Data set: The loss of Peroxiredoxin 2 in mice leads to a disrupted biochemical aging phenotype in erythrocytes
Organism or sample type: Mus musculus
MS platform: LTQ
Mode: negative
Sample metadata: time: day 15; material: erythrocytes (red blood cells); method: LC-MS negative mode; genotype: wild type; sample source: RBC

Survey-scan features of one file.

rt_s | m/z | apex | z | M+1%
304 | 279.2 | 2.9e4 | 1 | 17
304 | 291.9 | 2.3e4 | - | -
305 | 339.2 | 7.3e4 | 1 | 24
306 | 269.2 | 2.4e4 | - | -
306 | 330.7 | 2.1e4 | - | -
306 | 273.8 | 1.4e4 | - | -
306 | 377.8 | 3.5e4 | 1 | 17
306 | 316.3 | 1.5e4 | - | -
307 | 341.2 | 4.1e4 | 1 | 24
307 | 277.2 | 3.1e5 | 1 | 15
307 | 338.8 | 1.4e5 | 1 | 17
307 | 185.2 | 3.6e4 | - | -
307 | 338.0 | 3.1e4 | - | -
308 | 149.2 | 3.9e4 | - | -
308 | 194.2 | 3.0e4 | 1 | 16
308 | 353.2 | 1.5e4 | 1 | 32
309 | 249.2 | 2.2e5 | 1 | 18
309 | 310.9 | 2.0e5 | 1 | 19
309 | 310.2 | 4.5e4 | - | -
309 | 742.2 | 4.0e4 | 1 | 41
311 | 367.2 | 6.1e4 | 1 | 23
311 | 726.2 | 2.6e4 | 1 | 46
311 | 266.4 | 1.9e4 | - | -
311 | 290.2 | 2.4e4 | - | -
312 | 402.2 | 2.5e4 | - | -
312 | 241.2 | 1.7e4 | 1 | 28
312 | 305.2 | 1.3e4 | 1 | 27
312 | 222.4 | 2.9e4 | - | -
312 | 399.2 | 1.3e4 | - | -
313 | 381.3 | 2.5e5 | 1 | 23
313 | 199.2 | 4.3e5 | 1 | 15
314 | 367.3 | 2.4e4 | - | -
314 | 330.5 | 2.3e4 | - | -
314 | 646.1 | 2.2e5 | 1 | 43
314 | 632.1 | 5.3e4 | 1 | 43
314 | 322.6 | 4.7e4 | - | -
315 | 269.3 | 2.5e4 | - | -
315 | 569.1 | 1.4e4 | - | -
315 | 456.6 | 4.9e5 | 1 | 19
315 | 412.9 | 8.3e4 | - | -
315 | 474.3 | 2.8e4 | 1 | 34
315 | 473.2 | 1.7e4 | - | -
315 | 443.2 | 1.3e4 | - | -
315 | 395.4 | 3.3e4 | 1 | 37
316 | 297.3 | 6.3e4 | - | -
316 | 265.2 | 3.6e4 | - | -
316 | 419.0 | 3.2e4 | - | -
316 | 358.9 | 2.6e4 | - | -
316 | 357.1 | 2.3e4 | - | -
316 | 397.3 | 2.3e4 | - | -
316 | 175.0 | 2.2e4 | - | -
316 | 225.2 | 4.3e4 | 1 | 24
316 | 250.4 | 3.2e4 | - | -
316 | 296.4 | 1.8e4 | - | -
316 | 418.6 | 1.4e4 | - | -
316 | 295.3 | 1.4e4 | - | -
317 | 854.3 | 1.1e5 | 1 | 87
317 | 765.6 | 3.7e4 | - | -
317 | 858.5 | 3.3e4 | - | -
317 | 298.3 | 3.2e4 | - | -
317 | 439.4 | 2.8e4 | - | -
317 | 546.2 | 2.4e4 | - | -
317 | 335.0 | 2.1e4 | - | -
317 | 440.4 | 1.7e4 | - | -
317 | 622.3 | 1.6e4 | - | -
317 | 219.3 | 1.4e4 | - | -
318 | 213.2 | 4.5e7 | 1 | 12
318 | 426.9 | 3.7e6 | 1 | 31
318 | 426.2 | 8.2e5 | - | -
318 | 258.8 | 3.5e5 | 1 | 20
318 | 328.3 | 3.2e4 | - | -
318 | 744.4 | 2.2e4 | - | -
318 | 372.2 | 2.1e4 | - | -
318 | 449.4 | 1.8e4 | - | -
318 | 531.5 | 1.8e4 | - | -
318 | 272.5 | 1.6e4 | - | -
318 | 568.5 | 1.3e4 | - | -
318 | 277.2 | 8.3e4 | 1 | 32
318 | 273.9 | 4.7e4 | - | -
318 | 310.4 | 3.5e4 | - | -
318 | 275.0 | 3.1e4 | - | -
318 | 873.7 | 1.8e4 | - | -
319 | 299.3 | 9.5e4 | 1 | 34
319 | 338.9 | 9.4e4 | 1 | 25
319 | 359.3 | 2.7e4 | - | -
319 | 460.5 | 2.6e4 | - | -
319 | 267.2 | 2.5e4 | - | -
319 | 485.7 | 1.4e4 | - | -
319 | 360.3 | 1.4e4 | - | -
319 | 385.2 | 1.0e5 | 1 | 24
319 | 399.2 | 2.9e4 | 1 | 31
319 | 384.4 | 1.9e4 | - | -
319 | 372.8 | 6.0e4 | 1 | 24
319 | 409.3 | 4.4e4 | 1 | 38
319 | 383.1 | 2.1e4 | - | -
319 | 233.3 | 1.7e4 | - | -
319 | 456.5 | 1.6e4 | - | -
319 | 412.2 | 1.4e4 | - | -
319 | 309.3 | 1.3e4 | - | -
320 | 311.2 | 1.4e5 | 1 | 19
320 | 429.5 | 2.7e4 | - | -
320 | 423.3 | 1.4e4 | - | -
320 | 364.1 | 1.4e4 | - | -
320 | 239.3 | 4.6e4 | 1 | 20
320 | 316.4 | 2.4e4 | - | -
321 | 254.4 | 1.9e7 | 1 | 17
321 | 253.5 | 7.3e6 | - | -
321 | 509.3 | 1.3e6 | 1 | 24
321 | 252.5 | 1.2e6 | - | -
321 | 508.3 | 9.2e5 | - | -
321 | 506.8 | 2.5e5 | 1 | 50
321 | 300.2 | 1.4e5 | - | -
321 | 299.5 | 8.5e4 | - | -
321 | 468.1 | 7.1e4 | - | -
321 | 467.2 | 3.9e4 | - | -
321 | 469.1 | 3.7e4 | 1 | 33
321 | 505.5 | 3.4e4 | - | -
321 | 171.2 | 2.8e4 | - | -
321 | 856.3 | 2.7e4 | - | -
321 | 421.2 | 2.1e4 | - | -
321 | 298.4 | 1.9e4 | - | -
321 | 848.1 | 1.8e4 | - | -
321 | 289.3 | 1.4e4 | - | -
321 | 466.0 | 1.3e4 | - | -
321 | 503.2 | 1.3e4 | 1 | 30
321 | 251.5 | 2.1e5 | - | -
321 | 291.3 | 1.0e5 | - | -
321 | 250.4 | 7.3e4 | - | -
321 | 352.8 | 6.1e4 | 1 | 29
321 | 106.1 | 4.4e4 | - | -
321 | 292.3 | 3.9e4 | - | -
321 | 314.3 | 3.5e4 | - | -
321 | 857.5 | 3.0e4 | - | -
321 | 249.5 | 2.6e4 | - | -
321 | 315.3 | 2.2e4 | - | -
321 | 229.7 | 1.8e4 | - | -
321 | 459.3 | 1.7e4 | - | -
321 | 868.2 | 1.3e4 | - | -
322 | 227.3 | 1.8e6 | 1 | 15
322 | 482.1 | 8.2e4 | 1 | 44
322 | 481.1 | 4.1e4 | - | -
322 | 455.0 | 2.5e4 | - | -
322 | 248.4 | 1.7e4 | - | -
322 | 441.2 | 1.5e4 | 1 | 38
322 | 217.2 | 1.5e4 | - | -
322 | 301.3 | 1.5e5 | 1 | 22
322 | 277.3 | 5.7e4 | - | -
323 | 325.2 | 1.8e5 | 1 | 24
323 | 386.7 | 6.2e4 | 1 | 26
323 | 293.2 | 3.2e4 | 1 | 20
323 | 544.2 | 6.6e4 | 1 | 36
323 | 568.2 | 1.9e4 | - | -
323 | 402.7 | 1.4e4 | - | -
324 | 453.4 | 1.7e4 | 1 | 45
324 | 366.5 | 1.6e4 | - | -
325 | 270.4 | 5.9e4 | - | -
325 | 305.3 | 5.1e4 | - | -
325 | 366.8 | 4.3e4 | - | -
325 | 429.4 | 4.0e4 | 1 | 37
325 | 271.3 | 3.6e4 | 1 | 15
325 | 764.5 | 3.0e4 | - | -
325 | 241.3 | 8.8e5 | 1 | 19
325 | 327.3 | 1.1e5 | 1 | 26
325 | 343.2 | 4.1e4 | - | -
325 | 344.3 | 1.7e4 | - | -
326 | 481.3 | 5.0e5 | 1 | 32
326 | 311.2 | 3.3e4 | - | -
326 | 869.9 | 1.9e4 | - | -
326 | 513.3 | 1.8e4 | - | -
326 | 306.4 | 1.4e4 | - | -
326 | 349.4 | 1.3e4 | - | -
326 | 303.3 | 1.2e6 | 1 | 19
326 | 279.3 | 8.3e5 | 1 | 19
326 | 339.2 | 1.0e5 | 1 | 21
326 | 394.3 | 3.6e4 | 1 | 27
326 | 400.6 | 3.3e4 | - | -
326 | 348.6 | 2.1e4 | - | -
326 | 396.3 | 1.5e4 | - | -
326 | 315.3 | 1.4e4 | - | -
326 | 606.5 | 1.4e4 | 1 | 40
326 | 648.6 | 1.5e4 | - | -
326 | 367.3 | 1.5e4 | 1 | 38
327 | 662.6 | 1.4e4 | 1 | 36
327 | 646.6 | 1.5e4 | - | -
328 | 267.3 | 7.6e4 | 1 | 22
328 | 329.3 | 4.9e4 | - | -
328 | 289.0 | 3.8e4 | 1 | 16
328 | 291.2 | 1.8e4 | - | -
328 | 405.4 | 1.7e4 | - | -
328 | 380.7 | 2.0e4 | - | -
328 | 286.5 | 1.1e6 | 1 | 17
328 | 489.3 | 2.2e5 | 1 | 30
328 | 284.4 | 5.3e4 | - | -
328 | 229.2 | 4.3e4 | 1 | 26
328 | 221.2 | 4.2e4 | 1 | 22
329 | 285.6 | 3.0e5 | - | -
329 | 858.4 | 2.9e4 | - | -
329 | 404.4 | 2.9e4 | - | -
329 | 381.3 | 2.3e4 | - | -
329 | 884.1 | 2.1e4 | - | -
